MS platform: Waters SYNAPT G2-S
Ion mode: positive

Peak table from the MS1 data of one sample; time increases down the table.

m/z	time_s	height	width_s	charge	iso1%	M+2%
327.195	583	5.3e2	1	-	-	-
111.090	588	5.4e2	2	-	-	-
421.227	591	4.7e2	3	1	38	-
170.126	592	4.6e2	1	1	12	-
111.090	592	4.5e2	4	-	-	-
447.242	592	7.7e2	7	-	-	-
291.131	593	9.1e2	12	-	-	-
491.267	597	5.8e2	1	-	-	-
446.256	597	5.2e2	1	-	-	-
147.008	602	7.2e2	1	-	-	-
447.237	613	4.7e2	2	-	-	-
229.046	618	1.1e3	15	-	-	-
491.270	621	5.1e2	2	-	-	-
147.008	628	1.1e3	7	-	-	-
421.227	629	5.2e2	17	1	28	-
421.228	632	5.5e2	3	-	-	-
491.268	634	7.4e2	7	-	-	-
491.265	635	4.9e2	2	1	39	-
371.220	640	5.2e2	2	1	29	-
388.247	640	4.4e2	2	-	-	-
365.203	642	4.4e2	1	-	-	-
147.008	644	7.6e2	11	-	-	-
421.226	647	5.1e2	3	-	-	-
365.203	653	4.5e2	10	-	-	-
447.245	654	6.6e2	2	-	-	-
421.228	660	6.8e2	6	1	29	-
229.046	661	7.6e2	15	-	-	-
448.244	665	4.9e2	7	-	-	-
365.202	668	5.4e2	3	-	-	-
448.245	669	4.8e2	2	-	-	-
446.258	669	7.0e2	8	-	-	-
147.008	674	7.3e2	1	-	-	-
229.045	674	5.4e2	3	-	-	-
421.227	675	7.0e2	3	-	-	-
446.264	679	5.1e2	3	-	-	-
448.244	685	5.1e2	2	-	-	-
432.271	688	7.0e2	4	1	28	-
147.008	688	4.5e2	2	-	-	-
365.203	691	4.6e2	2	-	-	-
421.227	692	6.4e2	2	-	-	-
